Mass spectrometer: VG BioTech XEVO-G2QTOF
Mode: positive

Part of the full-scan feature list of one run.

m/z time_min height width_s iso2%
614.208 4.21 1.4e2 4 -
253.147 4.21 1.2e2 3 -
509.175 4.22 1.4e2 3 -
620.253 4.23 2.9e2 2 -
304.047 4.23 1.5e2 5 -
158.003 4.23 1.2e2 5 -
188.956 4.23 1.1e2 6 -
620.242 4.24 1.7e2 6 -
130.051 4.24 1.4e2 4 -
479.114 4.24 1.3e2 2 -
549.153 4.25 3.4e2 2 -
357.108 4.25 1.6e2 6 -
652.242 4.25 1.4e2 5 -
163.042 4.25 3.7e2 4 -
121.102 4.25 1.3e2 6 -
197.117 4.28 4.1e2 5 -
372.209 4.28 2.7e2 5 -
355.109 4.28 2.3e2 4 -
109.101 4.28 2.0e2 4 -
207.138 4.28 1.7e2 6 -
193.157 4.28 1.3e2 5 -
181.123 4.30 1.9e2 4 -
225.150 4.30 2.6e2 5 -
666.225 4.30 1.5e2 3 -
655.182 4.31 2.6e2 5 -
251.124 4.31 1.7e2 12 -
255.159 4.32 2.2e2 3 -
841.369 4.32 1.2e2 3 -
137.058 4.32 1.2e2 2 -
511.199 4.33 4.2e2 3 -
563.187 4.33 2.4e2 5 -
205.084 4.33 1.8e2 4 -
207.140 4.33 1.8e2 4 -
512.209 4.33 1.4e2 2 -
659.163 4.33 1.2e2 3 -
401.162 4.34 2.6e2 4 -
533.200 4.34 2.3e2 4 -
141.093 4.34 1.7e2 5 -
154.990 4.34 1.7e2 3 -
186.949 4.34 1.5e2 5 -
153.127 4.34 1.5e2 9 -
775.275 4.34 1.1e2 9 -
173.132 4.35 3.1e2 3 -
163.146 4.35 2.1e2 11 -
355.102 4.35 1.8e2 6 -
135.082 4.36 1.5e2 6 -
410.181 4.37 1.8e2 5 -
620.252 4.37 1.4e2 3 -
149.135 4.38 3.2e2 4 -
581.202 4.38 1.6e2 4 -
138.099 4.38 1.5e2 2 -
89.505 4.38 1.2e2 6 -
223.129 4.38 1.1e2 7 -
186.955 4.39 2.4e2 8 -
411.150 4.39 1.2e2 3 -
184.984 4.39 1.1e2 6 -
163.040 4.40 3.8e2 8 -
224.167 4.40 1.2e2 7 -
410.160 4.43 2.9e2 6 -
469.147 4.43 2.2e2 7 -
611.165 4.43 2.0e2 5 -
158.001 4.43 1.3e2 5 -
163.035 4.44 3.2e2 7 -
182.983 4.44 1.5e2 15 -
151.110 4.44 1.5e2 3 -
621.114 4.45 2.5e2 3 -
565.220 4.45 1.1e2 9 -
450.111 4.46 3.0e2 8 -
822.308 4.46 2.4e2 7 -
233.121 4.46 1.4e2 9 -
620.240 4.46 1.1e2 6 -
211.124 4.48 4.1e2 3 -
112.018 4.48 2.5e2 10 -
583.222 4.48 1.9e2 4 -
285.629 4.48 1.6e2 8 -
836.240 4.48 1.5e2 8 -
678.251 4.49 4.3e2 7 -
220.127 4.49 3.5e2 6 -
134.100 4.49 1.2e2 6 -
636.233 4.50 2.5e2 8 -
652.230 4.50 2.4e2 8 -
634.224 4.50 2.1e2 5 -
295.132 4.50 1.9e2 6 -
199.987 4.50 1.4e2 7 -
637.231 4.52 3.4e2 7 -
372.209 4.52 2.8e2 7 -
424.123 4.52 2.5e2 4 -
141.088 4.52 1.4e2 7 -
660.244 4.52 1.1e2 6 -
171.151 4.52 1.1e2 8 -
579.195 4.56 3.3e2 6 -
779.263 4.56 2.1e2 9 -
563.202 4.57 4.2e2 6 -
509.184 4.57 1.7e2 6 -
253.142 4.58 4.1e2 3 -
471.161 4.58 2.5e2 3 -
433.120 4.59 3.9e2 3 -
130.965 4.59 2.8e2 21 -
235.127 4.59 1.6e2 6 -
835.246 4.59 1.5e2 3 -
705.249 4.59 3.9e2 7 -
186.960 4.59 2.4e2 18 -
778.272 4.59 2.1e2 2 -
287.060 4.59 1.9e2 7 -
192.144 4.59 1.1e2 2 -
625.150 4.60 3.1e2 5 -
128.950 4.60 2.7e2 12 -
169.977 4.60 2.7e2 8 -
355.104 4.60 1.9e2 14 -
153.128 4.60 1.4e2 2 -
233.156 4.60 1.1e2 4 -
434.117 4.60 1.1e2 2 -
706.239 4.60 3.3e2 2 -
133.105 4.60 1.7e2 2 -
837.296 4.61 1.7e2 3 -
853.302 4.61 1.5e2 2 -
301.077 4.61 1.2e2 2 -
706.228 4.61 1.9e2 2 -
467.244 4.61 1.4e2 3 -
233.147 4.61 1.3e2 4 -
465.113 4.62 1.6e2 2 -
127.039 4.62 1.3e2 2 -
359.157 4.62 1.2e2 5 -
606.262 4.62 1.2e2 2 -
527.195 4.62 1.1e2 12 -
119.084 4.62 2.1e2 3 -
565.201 4.62 1.9e2 2 -
185.149 4.62 1.8e2 3 -
626.162 4.62 1.7e2 3 -
207.139 4.62 1.5e2 1 -
449.235 4.62 1.2e2 2 -
588.263 4.63 3.7e2 6 -
233.114 4.63 1.7e2 3 -
253.148 4.63 1.3e2 5 -
181.125 4.63 1.3e2 3 -
119.088 4.63 2.4e2 2 -
618.236 4.63 2.2e2 2 -
163.112 4.63 1.5e2 5 -
604.258 4.64 2.3e2 4 -
309.623 4.64 2.2e2 2 -
243.089 4.65 3.2e2 3 -
233.119 4.65 2.3e2 4 -
651.208 4.65 1.6e2 7 -
581.205 4.65 1.3e2 5 -
635.234 4.66 1.5e2 5 -
765.298 4.70 4.1e2 4 -
606.274 4.70 2.7e2 4 -
528.195 4.70 2.0e2 6 -
662.255 4.70 1.7e2 3 -
171.993 4.70 1.6e2 5 -
836.274 4.70 1.4e2 6 -
155.106 4.70 1.1e2 5 -
593.159 4.70 1.1e2 5 -
625.159 4.70 3.2e2 6 -
806.300 4.70 1.2e2 3 -
535.205 4.71 2.7e2 1 -
620.231 4.71 2.0e2 3 -
186.962 4.71 1.6e2 3 -
547.216 4.71 1.2e2 2 -
175.148 4.71 2.4e2 5 -
527.183 4.72 3.7e2 5 -
765.284 4.72 3.2e2 4 -
637.265 4.72 1.6e2 1 -
611.145 4.72 1.1e2 1 -
625.170 4.72 1.9e2 4 -
627.186 4.72 1.9e2 2 -
645.181 4.73 3.0e2 4 -
547.206 4.73 2.0e2 2 -
664.202 4.73 3.0e2 1 -
133.100 4.73 2.1e2 3 -
706.228 4.73 2.0e2 4 -
130.962 4.73 1.8e2 1 -
224.165 4.73 1.7e2 2 -
692.228 4.73 1.6e2 3 -
807.329 4.73 1.5e2 2 -
169.974 4.74 2.0e2 4 -
637.236 4.74 1.9e2 3 -
565.182 4.74 1.6e2 1 -
417.150 4.74 1.4e2 3 -
439.206 4.74 2.0e2 3 -
690.209 4.74 2.0e2 2 -
186.956 4.74 1.8e2 17 -
154.991 4.74 1.6e2 3 -
877.771 4.75 3.0e2 3 -
836.300 4.75 2.0e2 2 -
602.240 4.75 1.6e2 3 -
182.985 4.75 1.5e2 8 -
822.306 4.75 1.4e2 7 -
193.158 4.75 1.3e2 3 -
495.183 4.75 1.2e2 2 -
514.216 4.75 1.2e2 3 -
458.205 4.75 1.2e2 2 -
878.180 4.75 2.5e2 4 -
635.229 4.75 2.4e2 2 -
175.143 4.75 1.9e2 4 -
450.107 4.75 1.7e2 3 -
1006.898 4.75 1.6e2 4 -
903.295 4.75 1.3e2 6 -
1342.182 4.75 1.1e2 3 -
427.161 4.76 3.4e2 2 -
635.239 4.76 2.4e2 8 -
621.247 4.76 2.4e2 5 -
877.969 4.76 2.2e2 4 -
223.985 4.76 1.1e2 7 -
749.293 4.77 2.8e2 5 -
128.948 4.77 2.3e2 6 -
560.400 4.77 2.1e2 3 -
1002.286 4.77 1.6e2 8 -
211.623 4.77 1.5e2 4 -
181.123 4.77 1.0e2 7 -
527.183 4.78 4.1e2 6 -
359.146 4.78 3.1e2 5 -
1296.414 4.78 1.6e2 3 -
513.203 4.78 1.2e2 4 -
635.257 4.78 1.1e2 4 -
169.977 4.79 2.2e2 6 -
509.169 4.81 2.2e2 6 -
762.276 4.81 2.1e2 7 -
604.248 4.81 1.9e2 9 -
110.019 4.84 2.7e2 8 -
547.199 4.84 1.8e2 4 -
648.274 4.84 1.7e2 6 -
125.097 4.84 1.4e2 8 -
571.254 4.85 4.3e2 7 -
449.098 4.85 2.6e2 6 -
449.237 4.85 2.1e2 6 -
245.117 4.85 1.8e2 3 -
620.270 4.85 1.7e2 7 -
158.002 4.85 1.4e2 11 -
810.333 4.85 1.2e2 7 -
130.048 4.85 1.1e2 6 -
207.160 4.86 2.5e2 5 -
232.108 4.86 2.3e2 4 -
603.246 4.88 2.6e2 3 -
501.223 4.88 2.3e2 3 -
651.197 4.88 2.3e2 4 -
501.199 4.88 1.3e2 5 -
848.313 4.88 1.2e2 4 -
630.191 4.89 3.7e2 10 -
602.239 4.89 3.6e2 4 -
188.957 4.89 1.5e2 4 -
613.181 4.89 1.3e2 5 -
554.249 4.89 1.2e2 4 -
577.302 4.89 1.1e2 3 -
207.064 4.90 2.7e2 1 -
323.255 4.90 2.0e2 4 -
761.260 4.90 1.7e2 3 -
192.146 4.90 1.5e2 5 -
143.106 4.90 1.2e2 10 -
130.010 4.90 1.1e2 3 -
689.247 4.90 1.1e2 3 -
421.187 4.91 3.8e2 3 -
169.974 4.91 2.6e2 7 -
513.209 4.92 3.6e2 5 -
449.116 4.92 3.6e2 5 -
611.178 4.92 3.5e2 9 -
581.201 4.92 2.6e2 6 -
153.125 4.92 1.8e2 4 -
321.244 4.92 1.6e2 3 -
546.220 4.92 1.5e2 3 -
309.223 4.92 1.5e2 4 -
549.125 4.92 1.4e2 5 -
339.254 4.92 1.4e2 4 -
450.104 4.92 1.2e2 2 -
765.282 4.92 1.2e2 4 -
164.040 4.92 1.1e2 3 -
483.195 4.92 2.9e2 2 -
133.100 4.92 2.1e2 3 -
209.154 4.93 4.3e2 8 -
110.020 4.93 2.4e2 5 -
394.656 4.93 1.9e2 3 -
154.991 4.93 1.7e2 4 -
655.178 4.93 1.4e2 4 -
579.197 4.93 1.4e2 4 -
493.183 4.93 1.4e2 5 -
184.985 4.93 1.3e2 6 -
581.216 4.94 1.8e2 6 -
465.208 4.94 1.2e2 2 -
531.234 4.95 1.4e2 4 -
630.284 4.95 1.1e2 4 -
839.329 4.95 1.7e2 7 -
763.140 5.00 3.3e2 8 -
761.145 5.00 2.6e2 11 -
195.138 5.00 1.2e2 11 -
123.117 5.00 1.0e2 9 -
1153.367 5.01 4.1e2 5 -
1251.291 5.01 4.0e2 6 -
1266.351 5.01 1.3e2 10 -
463.178 5.03 3.9e2 13 -
563.191 5.03 3.3e2 8 -
225.152 5.03 2.2e2 4 -
659.374 5.03 1.8e2 12 -
551.203 5.03 1.5e2 10 -
1171.349 5.05 3.7e2 6 -
662.254 5.05 1.6e2 4 -
764.138 5.05 1.2e2 13 -
604.262 5.07 3.6e2 5 -
586.234 5.07 2.3e2 10 -
611.169 5.07 1.7e2 10 -
211.137 5.07 1.3e2 10 -
549.223 5.07 1.1e2 13 -
479.202 5.08 2.2e2 7 -
416.346 5.08 2.0e2 9 -
1231.304 5.08 1.1e2 7 -
539.210 5.12 2.4e2 8 -
630.274 5.12 1.7e2 10 -
483.197 5.14 3.5e2 6 -
307.266 5.14 3.0e2 6 -
464.182 5.14 2.3e2 7 -
1020.361 5.14 2.2e2 6 -
137.096 5.14 1.2e2 21 -
1133.356 5.14 1.2e2 9 -
125.095 5.14 1.2e2 28 -
763.120 5.17 2.6e2 9 -
569.230 5.17 1.2e2 12 -
537.230 5.19 3.3e2 10 -
464.169 5.19 1.7e2 11 -
111.020 5.20 4.1e2 5 -
139.112 5.20 1.6e2 20 -
181.121 5.20 1.5e2 25 -
705.343 5.20 1.5e2 5 -
209.151 5.20 1.4e2 25 -
525.176 5.21 2.9e2 6 -
153.129 5.21 1.7e2 21 -
112.017 5.21 1.3e2 7 -
597.213 5.27 4.1e2 8 -
1117.319 5.27 3.1e2 8 -
530.215 5.27 2.9e2 7 -
449.193 5.27 2.8e2 9 -
1120.332 5.27 1.9e2 6 -
1140.393 5.27 1.1e2 9 -
467.165 5.29 2.8e2 3 -
163.043 5.29 2.5e2 7 -
583.224 5.30 3.7e2 3 -
616.293 5.30 3.6e2 7 -
225.147 5.30 2.0e2 22 -
431.096 5.30 1.4e2 11 -
233.153 5.30 1.2e2 19 -
721.101 5.30 1.1e2 10 -
512.182 5.32 3.9e2 12 -
533.259 5.32 3.0e2 6 -
539.203 5.32 2.4e2 7 -
672.218 5.32 1.7e2 6 -
655.182 5.34 3.7e2 4 -
562.234 5.34 1.6e2 14 -
155.106 5.34 1.3e2 10 -
497.218 5.38 3.4e2 7 -
581.193 5.38 2.3e2 6 -
495.206 5.39 3.1e2 13 -
581.207 5.39 3.0e2 10 -
610.269 5.39 2.8e2 6 -
149.133 5.39 1.9e2 6 -
597.184 5.39 1.5e2 8 -
1233.313 5.39 1.4e2 11 -
1053.352 5.41 4.0e2 11 -
1133.346 5.41 3.8e2 9 -
548.207 5.41 3.2e2 14 -
1035.365 5.41 1.8e2 9 -
625.099 5.41 1.7e2 11 -
668.211 5.41 1.2e2 12 -
500.204 5.44 3.4e2 8 -
530.195 5.44 2.3e2 11 -
209.156 5.44 2.2e2 16 -
137.131 5.44 1.4e2 13 -
393.316 5.44 1.2e2 10 -
1072.374 5.49 3.8e2 6 -
167.142 5.49 3.0e2 8 -
634.309 5.49 2.8e2 7 -
1172.335 5.49 1.4e2 11 -
1291.330 5.49 1.3e2 7 -
207.134 5.49 1.2e2 12 -
745.168 5.49 1.1e2 9 -
275.202 5.49 1.1e2 11 -
608.142 5.52 4.2e2 9 -
527.135 5.52 1.9e2 10 -
149.928 5.52 1.2e2 7 -
1287.288 5.52 1.2e2 8 -
763.130 5.54 4.0e2 14 -
153.128 5.54 1.6e2 9 -
211.133 5.54 1.5e2 9 -
765.115 5.56 2.2e2 12 -
761.120 5.56 2.2e2 10 -
147.929 5.56 1.8e2 17 -
355.109 5.57 1.4e2 11 -
171.146 5.57 1.2e2 7 -
259.205 5.58 1.3e2 7 -
183.138 5.59 1.9e2 4 -
764.138 5.59 1.4e2 13 -
186.955 5.59 1.3e2 12 -
609.158 5.62 2.0e2 4 -
531.226 5.62 2.0e2 5 -
209.151 5.62 1.6e2 5 -
481.223 5.62 1.3e2 9 -
610.178 5.62 1.1e2 3 -
661.384 5.62 1.1e2 7 -
112.018 5.63 3.1e2 6 -
513.213 5.63 2.7e2 4 -
475.199 5.63 1.2e2 3 -
154.990 5.63 1.1e2 3 -
158.963 5.63 3.7e2 5 -
